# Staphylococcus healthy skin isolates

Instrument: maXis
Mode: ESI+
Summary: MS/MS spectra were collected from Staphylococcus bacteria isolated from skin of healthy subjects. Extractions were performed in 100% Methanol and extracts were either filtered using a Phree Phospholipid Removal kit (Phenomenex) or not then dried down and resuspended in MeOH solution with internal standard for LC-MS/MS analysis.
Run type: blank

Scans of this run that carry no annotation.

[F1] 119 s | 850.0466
227.9249 | 4
245.9324 | 7
348.9872 | 5
359.9484 | 4
544.9697 | 4
655.9214 | 7
655.9827 | 6
675.9833 | 8
676.9854 | 5
808.0000 | 100
808.8811 | 5
809.0042 | 16
809.9754 | 6
850.0419 | 21

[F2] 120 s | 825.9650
191.9580 | 12
212.1372 | 15
245.8973 | 12
246.9252 | 14
263.9041 | 15
265.8539 | 19
275.8968 | 13
383.0896 | 12
458.9651 | 16
579.9453 | 21
581.9387 | 23
695.9493 | 13
739.8651 | 12
825.9625 | 100

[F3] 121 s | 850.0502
249.8989 | 4
299.9183 | 5
319.9276 | 5
346.9732 | 4
543.9534 | 5
655.9494 | 6
675.9832 | 7
695.9825 | 6
807.8894 | 5
808.0014 | 100
808.9921 | 18
809.0660 | 6
810.0021 | 5
850.0470 | 45

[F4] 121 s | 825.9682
190.9566 | 14
245.9018 | 9
246.8194 | 12
247.8840 | 10
265.8931 | 9
277.9357 | 10
337.8923 | 14
356.8850 | 10
393.8968 | 11
427.8921 | 10
470.8964 | 9
570.0294 | 14
792.9899 | 11
825.9592 | 100

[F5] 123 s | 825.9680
219.0571 | 15
228.9110 | 16
229.9056 | 19
247.9405 | 21
250.9101 | 13
266.8562 | 15
275.9015 | 15
337.8891 | 19
351.0744 | 21
352.9503 | 14
422.9919 | 13
449.8843 | 13
623.7665 | 20
825.9757 | 100

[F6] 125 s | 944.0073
129.0553 | 25
213.8163 | 14
338.9390 | 15
362.7865 | 20
429.2450 | 15
492.0197 | 15
541.9398 | 14
544.1387 | 13
716.9921 | 13
771.7203 | 12
780.0096 | 16
802.5521 | 21
902.0234 | 20
944.0057 | 100

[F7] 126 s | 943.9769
229.9251 | 21
328.9276 | 15
344.9762 | 8
385.8206 | 9
415.9304 | 13
418.7729 | 12
492.7457 | 10
534.9916 | 8
541.8318 | 13
698.7642 | 8
759.6495 | 11
819.8271 | 9
833.7979 | 9
943.9765 | 100

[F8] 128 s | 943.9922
282.8598 | 13
376.9123 | 13
429.2478 | 18
440.1010 | 23
480.4565 | 24
540.9584 | 16
647.9312 | 11
677.9659 | 23
745.9760 | 15
786.9580 | 23
851.6857 | 16
870.8781 | 21
901.9374 | 16
943.9971 | 100

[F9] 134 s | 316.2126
142.9496 | 17
189.1194 | 10
189.1469 | 13
233.1911 | 11
239.1819 | 14
256.1538 | 9
282.9877 | 9
297.2659 | 12
300.2899 | 13
316.2145 | 100

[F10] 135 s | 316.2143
84.0782 | 10
102.0940 | 17
104.0982 | 18
123.1106 | 7
174.0787 | 6
179.1128 | 28
184.1765 | 25
219.0474 | 8
219.1149 | 19
237.1235 | 13
256.1269 | 8
313.2345 | 14
316.2101 | 100

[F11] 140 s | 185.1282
99.0667 | 16
163.1158 | 16
179.9891 | 10
180.0132 | 12
181.0146 | 16
181.9487 | 8
185.1292 | 100

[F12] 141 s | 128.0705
127.3520 | 11
128.0750 | 100

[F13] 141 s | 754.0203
153.0072 | 34
263.9039 | 36
346.8351 | 29
366.9492 | 18
373.7894 | 18
389.9685 | 22
426.9193 | 24
711.6978 | 34
711.9431 | 92
711.9630 | 100
712.9470 | 18
713.9724 | 38
717.0076 | 23
754.0146 | 48

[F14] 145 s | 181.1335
120.0843 | 14
121.0951 | 4
159.9470 | 25
159.9668 | 17
163.0891 | 20
174.9665 | 17
181.1357 | 100

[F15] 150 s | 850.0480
247.0059 | 4
247.9012 | 4
256.9623 | 4
307.9196 | 4
319.9319 | 5
368.9753 | 4
543.9574 | 5
655.9714 | 4
675.9822 | 12
807.8759 | 4
807.9987 | 100
809.0005 | 15
810.0273 | 6
850.0491 | 41

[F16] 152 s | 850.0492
228.8812 | 6
230.9236 | 6
237.9584 | 7
299.9388 | 5
322.8657 | 5
563.9654 | 9
635.9796 | 6
675.9774 | 12
713.6693 | 5
807.0656 | 5
807.8754 | 9
808.0031 | 100
809.0126 | 13
850.0463 | 55

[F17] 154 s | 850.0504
227.9232 | 8
228.9154 | 10
232.9173 | 8
267.0706 | 6
471.9651 | 6
563.9859 | 9
583.9722 | 6
675.9805 | 9
807.8961 | 6
808.0013 | 100
808.9080 | 6
808.9983 | 30
810.0059 | 8
850.0532 | 41

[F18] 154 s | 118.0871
76.0403 | 8
90.0338 | 11
118.0886 | 100

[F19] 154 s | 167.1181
84.9602 | 13
121.1009 | 9
125.9875 | 27
141.1026 | 12
144.9604 | 14
162.0156 | 11
167.1217 | 100

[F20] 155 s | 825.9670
211.1088 | 16
245.8996 | 15
265.9079 | 13
275.8997 | 15
328.0246 | 16
335.9001 | 15
337.9107 | 24
467.8945 | 14
539.8939 | 13
642.0046 | 16
693.9683 | 15
822.0288 | 17
822.9708 | 13
825.9564 | 100

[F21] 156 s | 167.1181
93.0766 | 11
116.0052 | 11
143.9968 | 13
149.0681 | 16
161.9969 | 6
167.1217 | 100

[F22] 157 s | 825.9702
264.8902 | 12
295.8656 | 15
298.8148 | 16
319.9386 | 12
337.9125 | 16
367.7340 | 14
449.8805 | 11
451.9194 | 18
468.0629 | 14
469.9378 | 13
609.7880 | 11
693.9515 | 12
823.0264 | 12
825.9630 | 100

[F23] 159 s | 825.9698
233.1169 | 14
245.9021 | 16
245.9375 | 14
299.9245 | 14
337.8936 | 19
357.9059 | 18
406.9742 | 14
435.1638 | 25
469.9107 | 20
523.9274 | 13
624.9030 | 16
628.1615 | 14
823.0275 | 14
825.9776 | 100

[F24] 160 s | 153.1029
125.0983 | 16
135.0982 | 19
153.1049 | 100

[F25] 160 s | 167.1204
84.9623 | 13
107.0866 | 13
118.0829 | 9
125.0776 | 19
143.9904 | 26
153.0708 | 19
167.1189 | 100

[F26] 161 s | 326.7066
86.0990 | 32
130.0374 | 34
130.0563 | 18
185.1698 | 50
197.1338 | 30
199.0986 | 20
213.1299 | 21
213.1629 | 51
214.1679 | 18
244.1277 | 100
245.1284 | 24
246.1270 | 29
286.1008 | 24
294.1619 | 19

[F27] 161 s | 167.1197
120.0804 | 26
125.0740 | 21
125.9825 | 14
143.8541 | 28
143.9848 | 29
162.0077 | 19
167.1163 | 100

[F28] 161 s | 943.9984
172.0512 | 87
270.8300 | 94
285.8699 | 72
320.7513 | 72
339.9521 | 58
451.8062 | 100
500.7620 | 62
541.8365 | 42
671.4249 | 39
677.9253 | 42
710.9252 | 56
711.9644 | 53
902.0109 | 53
905.9629 | 73

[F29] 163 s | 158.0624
112.0569 | 62
125.0009 | 100
133.9680 | 49

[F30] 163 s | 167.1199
84.9611 | 15
102.9710 | 6
125.9877 | 33
143.9971 | 33
161.9850 | 18
162.0052 | 15
167.1159 | 100

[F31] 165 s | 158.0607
117.6875 | 4
134.9385 | 12
158.0615 | 100

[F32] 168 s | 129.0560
91.0625 | 6
101.0587 | 100
129.0525 | 15

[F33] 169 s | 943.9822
158.0119 | 30
187.0586 | 19
268.9496 | 29
304.1594 | 18
322.9156 | 13
424.4654 | 30
445.2615 | 19
496.7755 | 16
538.8994 | 24
560.8462 | 18
621.0913 | 28
746.1447 | 16
849.1418 | 16
943.9770 | 100

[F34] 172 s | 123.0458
105.0431 | 15
123.0447 | 100

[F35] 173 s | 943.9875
234.1297 | 25
296.9119 | 15
301.0792 | 14
514.9408 | 21
528.6770 | 19
556.9112 | 17
635.8124 | 13
657.0365 | 17
677.9263 | 14
722.0021 | 15
750.9175 | 16
841.0986 | 17
881.9678 | 15
943.9788 | 100

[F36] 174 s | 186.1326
93.0335 | 42
95.0875 | 42
113.0926 | 37
140.9893 | 33
146.1112 | 40
148.9529 | 34
151.0802 | 15
163.1134 | 60
164.1192 | 100
168.0580 | 30
169.9962 | 23
179.9892 | 42
181.0121 | 26

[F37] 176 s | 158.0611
117.9600 | 16
125.1513 | 5
135.9681 | 11
151.1175 | 18
158.0603 | 100

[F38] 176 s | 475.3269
223.0952 | 16
247.0837 | 12
278.9875 | 11
287.0482 | 13
299.0190 | 14
343.1036 | 19
356.9201 | 12
396.2579 | 10
429.0044 | 11
438.1022 | 18
475.3280 | 100

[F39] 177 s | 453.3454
209.1633 | 79
326.2799 | 94
327.0272 | 83
335.2496 | 67
336.2198 | 100
337.2439 | 70
350.1152 | 61
427.9403 | 39
427.9847 | 73
435.3362 | 98

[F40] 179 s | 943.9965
171.9550 | 28
234.1482 | 27
268.0480 | 12
347.0232 | 21
397.9642 | 14
466.6949 | 23
480.2646 | 12
488.0764 | 15
525.7717 | 23
538.8064 | 17
596.5403 | 16
632.7656 | 21
735.1717 | 29
943.9936 | 100

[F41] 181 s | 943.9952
302.8534 | 14
321.9279 | 12
357.9196 | 12
357.9786 | 12
413.9294 | 11
429.2340 | 10
451.1147 | 12
470.9465 | 11
479.1744 | 14
577.9560 | 10
668.9371 | 11
696.0510 | 8
697.3382 | 8
943.9976 | 100

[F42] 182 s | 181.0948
97.0799 | 29
131.9729 | 33
153.1180 | 16
153.1341 | 22
164.0781 | 21
177.9792 | 12
178.1717 | 10
178.2181 | 9
179.0814 | 5
181.0965 | 100

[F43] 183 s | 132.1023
84.9600 | 13
86.0953 | 30
87.1042 | 11
113.9484 | 7
132.1035 | 100

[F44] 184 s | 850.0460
175.9818 | 7
259.9423 | 5
319.9355 | 7
449.9721 | 8
543.9617 | 13
563.9512 | 5
566.0139 | 4
655.9908 | 4
675.8805 | 6
675.9927 | 14
797.3415 | 4
808.0025 | 100
808.9916 | 15
850.0436 | 23

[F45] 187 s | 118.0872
96.2927 | 20
118.0874 | 100

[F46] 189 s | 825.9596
233.1005 | 16
244.9319 | 15
325.0619 | 18
327.0421 | 27
337.9015 | 15
417.0287 | 15
418.9013 | 19
433.9469 | 17
560.8073 | 14
583.8900 | 16
685.0740 | 14
695.9388 | 25
789.1844 | 14
825.9611 | 100

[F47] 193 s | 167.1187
97.9908 | 14
99.0582 | 14
105.0357 | 13
120.9822 | 20
125.9900 | 15
137.1115 | 14
143.9986 | 37
149.0158 | 19
162.0034 | 19
167.1215 | 100

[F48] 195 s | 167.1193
108.8735 | 13
121.0808 | 10
124.0864 | 32
125.0768 | 32
125.9896 | 100
143.9924 | 46
149.1062 | 33
151.0898 | 37
162.0045 | 87

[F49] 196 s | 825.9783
201.9232 | 65
217.9618 | 63
233.1281 | 100
254.9138 | 81
264.9020 | 50
315.8885 | 81
407.8917 | 60
429.2610 | 77
467.9765 | 55
581.9144 | 54
583.9487 | 59
588.2969 | 54
613.0168 | 59
693.9670 | 51

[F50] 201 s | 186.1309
107.0346 | 3
107.0816 | 4
140.0909 | 16
145.0784 | 16
145.1062 | 10
160.0729 | 24
163.1167 | 67
164.1206 | 18
175.0779 | 19
180.0194 | 17
181.1265 | 27
182.9542 | 10
186.1317 | 100

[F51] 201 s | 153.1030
135.0893 | 8
153.1001 | 100

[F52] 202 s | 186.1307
77.0053 | 14
93.0374 | 22
125.0378 | 29
125.0818 | 16
127.0979 | 21
140.1076 | 20
140.9962 | 21
156.9862 | 17
163.1194 | 78
165.1079 | 19
173.0448 | 16
181.1179 | 17
182.1284 | 18
186.1274 | 100

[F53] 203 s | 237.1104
200.9537 | 79
202.0660 | 100
219.0179 | 84
230.9348 | 77

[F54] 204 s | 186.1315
121.0709 | 11
125.0886 | 12
127.0957 | 7
142.0826 | 7
145.1030 | 28
163.1147 | 100
164.1152 | 20
166.0323 | 4
169.0536 | 13
181.1096 | 7
181.9210 | 13
181.9805 | 12
182.1825 | 4
186.1322 | 39

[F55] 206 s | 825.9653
249.0309 | 15
307.9030 | 14
335.8834 | 13
335.9134 | 13
376.6935 | 16
440.0842 | 13
449.9212 | 16
541.1132 | 16
561.8899 | 14
563.9165 | 16
576.9871 | 14
581.9220 | 13
821.9948 | 14
825.9645 | 100

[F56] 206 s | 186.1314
95.0856 | 18
97.9962 | 14
145.1031 | 16
161.9362 | 14
163.1163 | 76
164.1028 | 9
164.1206 | 13
181.1354 | 38
182.1198 | 12
186.1345 | 100

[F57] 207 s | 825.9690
164.9256 | 24
229.9153 | 21
264.8989 | 25
295.8979 | 14
337.9004 | 14
356.0818 | 15
357.8998 | 14
358.8762 | 15
372.8546 | 21
439.1052 | 13
609.1244 | 17
616.8378 | 15
694.9042 | 14
825.9754 | 100

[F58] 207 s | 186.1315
95.0142 | 7
112.0847 | 12
115.9583 | 7
128.9472 | 11
145.0686 | 10
146.1047 | 10
163.1161 | 39
164.1078 | 8
167.1195 | 7
169.1229 | 5
180.0145 | 10
181.1234 | 23
186.1314 | 100

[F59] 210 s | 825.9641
241.9182 | 15
245.9003 | 11
246.9046 | 12
247.8890 | 11
248.9130 | 14
268.8772 | 13
315.9089 | 11
337.9246 | 24
357.9235 | 19
359.9547 | 14
373.1806 | 15
474.9283 | 15
581.8702 | 12
825.9559 | 100

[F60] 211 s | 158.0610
90.9734 | 19
95.0783 | 13
106.9933 | 17
114.0935 | 24
130.0770 | 10
158.0574 | 100

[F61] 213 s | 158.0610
135.9504 | 10
151.9835 | 20
158.0617 | 100

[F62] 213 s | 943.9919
233.1266 | 26
237.1175 | 38
251.1347 | 22
255.1567 | 36
280.9124 | 23
319.0118 | 22
395.0088 | 19
470.9419 | 18
489.9910 | 21
544.8853 | 18
565.2520 | 20
658.9574 | 20
785.3540 | 22
944.0031 | 100

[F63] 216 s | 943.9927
323.2343 | 17
390.6985 | 11
438.8999 | 15
469.0318 | 9
512.9052 | 16
544.0135 | 18
554.8374 | 15
594.7912 | 16
657.8904 | 14
659.2954 | 8
688.0649 | 10
741.8773 | 18
925.0173 | 13
944.0063 | 100

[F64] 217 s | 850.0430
181.0729 | 6
280.9643 | 5
299.9293 | 10
359.9432 | 7
432.9444 | 10
543.9613 | 9
563.9655 | 7
675.9661 | 18
807.8936 | 7
808.0059 | 100
808.9857 | 22
810.0265 | 7
847.8815 | 9
850.0414 | 32

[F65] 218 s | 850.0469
156.9721 | 7
175.9940 | 7
191.1195 | 7
319.9323 | 9
445.0701 | 8
563.9927 | 8
635.9709 | 9
675.9879 | 28
676.9986 | 8
807.8749 | 13
807.9999 | 100
808.8495 | 10
809.0010 | 24
850.0559 | 60

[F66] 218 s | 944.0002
181.0746 | 18
219.1083 | 16
233.1308 | 24
234.0820 | 21
267.1086 | 11
383.2411 | 12
472.1026 | 16
488.1642 | 14
545.9420 | 13
624.8782 | 13
687.9037 | 13
734.7321 | 13
762.6096 | 18
943.9960 | 100

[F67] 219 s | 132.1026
86.0998 | 22
132.1045 | 100

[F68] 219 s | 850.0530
194.0078 | 6
231.0924 | 6
232.9368 | 7
543.9534 | 14
563.9413 | 8
655.9775 | 11
675.8687 | 8
675.9760 | 16
676.9911 | 8
807.8334 | 7
807.9983 | 100
809.0090 | 25
810.0037 | 6
850.0491 | 55

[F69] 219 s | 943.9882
258.8154 | 8
428.7320 | 13
472.0395 | 8
496.8810 | 6
536.8677 | 8
537.3638 | 9
603.7627 | 7
631.0681 | 12
643.6070 | 9
688.4391 | 8
734.0892 | 10
743.5967 | 9
922.0143 | 9
943.9973 | 100

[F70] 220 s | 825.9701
212.1101 | 13
234.9031 | 15
263.9103 | 12
323.0864 | 16
337.9072 | 17
339.9373 | 14
400.9843 | 16
451.9397 | 16
470.9167 | 17
561.7891 | 14
561.9301 | 14
684.9822 | 15
696.9578 | 14
825.9707 | 100

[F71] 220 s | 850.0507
319.9417 | 9
359.9452 | 6
370.8930 | 5
408.8215 | 5
413.1695 | 5
431.9548 | 6
468.9641 | 5
635.9775 | 6
675.9984 | 15
806.7923 | 5
807.8972 | 6
807.9985 | 100
808.9870 | 20
850.0582 | 41

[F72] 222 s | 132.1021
86.0937 | 49
103.0463 | 13
132.1044 | 100

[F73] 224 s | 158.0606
111.0793 | 22
113.9843 | 17
125.0004 | 32
148.9551 | 20
151.9706 | 14
154.0066 | 8
154.1668 | 4
158.0603 | 100

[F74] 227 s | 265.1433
150.0515 | 10
232.1246 | 12
241.0947 | 16
244.0304 | 13
265.1432 | 100

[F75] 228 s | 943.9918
220.1028 | 11
237.1113 | 14
248.0627 | 8
285.1389 | 13
296.8453 | 8
415.8247 | 14
458.0933 | 8
553.9779 | 9
601.1451 | 11
648.4051 | 9
654.7856 | 7
687.4400 | 8
768.9594 | 7
944.0056 | 100

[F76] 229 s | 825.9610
167.0707 | 16
211.0288 | 12
247.9884 | 12
261.9045 | 13
266.8786 | 16
297.9106 | 11
317.9001 | 13
337.9197 | 14
338.0905 | 10
374.9236 | 10
504.7113 | 14
583.9376 | 23
590.3255 | 11
825.9678 | 100

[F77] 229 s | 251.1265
247.0062 | 9
251.1296 | 100

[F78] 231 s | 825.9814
247.8796 | 15
250.9033 | 20
254.9325 | 18
265.9078 | 16
275.9171 | 15
305.0699 | 18
428.2219 | 15
452.9539 | 12
581.9326 | 17
583.9438 | 17
637.1830 | 13
645.9496 | 14
693.9625 | 21
825.9739 | 100

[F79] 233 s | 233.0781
95.0486 | 20
207.1392 | 16
233.0786 | 100

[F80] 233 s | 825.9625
219.1111 | 24
228.9349 | 29
245.9079 | 20
267.1176 | 22
282.1669 | 22
309.1196 | 25
342.8570 | 20
355.9197 | 41
356.7620 | 22
469.9226 | 37
583.9276 | 21
615.9009 | 22
699.3566 | 20
825.9721 | 100

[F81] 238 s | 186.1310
79.0178 | 12
88.0255 | 4
117.0787 | 7
131.0470 | 5
135.9814 | 4
141.0131 | 5
145.1061 | 12
163.1149 | 100
163.9650 | 6
164.1148 | 12
172.9514 | 5
181.1247 | 37
186.1301 | 85

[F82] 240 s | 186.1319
83.0865 | 8
85.0966 | 9
99.0501 | 7
111.0806 | 8
123.1247 | 8
147.1132 | 12
161.0991 | 7
163.0686 | 13
163.1133 | 100
164.1190 | 25
168.0237 | 8
181.1106 | 22
181.1289 | 23
186.1332 | 44

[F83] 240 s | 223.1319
87.0491 | 17
163.0659 | 8
223.1348 | 100

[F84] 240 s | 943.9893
341.9430 | 15
437.8869 | 8
534.8048 | 13
560.2781 | 16
566.9006 | 11
683.0458 | 11
684.1832 | 7
687.4279 | 9
748.0066 | 11
750.2435 | 12
752.0627 | 14
770.3745 | 7
828.1989 | 12
943.9893 | 100

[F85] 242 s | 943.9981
234.9967 | 12
305.0993 | 8
389.9323 | 8
423.0409 | 9
426.8956 | 7
498.9504 | 10
535.8582 | 8
569.8851 | 9
603.0098 | 9
676.5142 | 8
779.2274 | 10
789.9629 | 8
842.5385 | 16
943.9897 | 100

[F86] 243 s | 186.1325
93.0694 | 15
111.0453 | 19
128.0024 | 12
129.0694 | 15
145.1059 | 25
163.1094 | 19
169.9522 | 19
170.0608 | 15
172.0155 | 5
186.1286 | 100

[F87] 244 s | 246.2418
124.0705 | 57
124.0881 | 77
163.1514 | 32
172.1155 | 46
197.1167 | 26
200.1300 | 50
217.1265 | 22
226.1797 | 71
227.1844 | 100
228.2020 | 16
228.2238 | 47

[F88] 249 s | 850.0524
226.1172 | 7
236.9529 | 8
248.9137 | 9
359.9536 | 7
523.9471 | 7
543.9578 | 7
655.9775 | 7
675.9060 | 6
675.9750 | 13
807.8878 | 10
807.9998 | 100
808.9575 | 15
808.9887 | 22
850.0447 | 47

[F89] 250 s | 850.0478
246.9184 | 5
346.8564 | 4
431.9586 | 6
543.9752 | 4
563.9327 | 4
583.9885 | 4
675.9410 | 5
675.9984 | 5
807.8350 | 5
807.8973 | 5
808.0051 | 100
809.0042 | 18
845.0147 | 4
850.0509 | 41

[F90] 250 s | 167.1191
120.0730 | 4
124.0960 | 15
143.9789 | 19
143.9999 | 29
149.0707 | 19
161.9758 | 16
162.0047 | 49
167.1165 | 100

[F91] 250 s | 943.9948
197.1295 | 14
227.0777 | 20
243.0954 | 17
264.1079 | 17
340.9320 | 17
384.1092 | 21
386.9691 | 33
408.3180 | 27
457.7485 | 18
617.2422 | 16
645.8793 | 15
712.1936 | 15
717.7704 | 16
943.9888 | 100
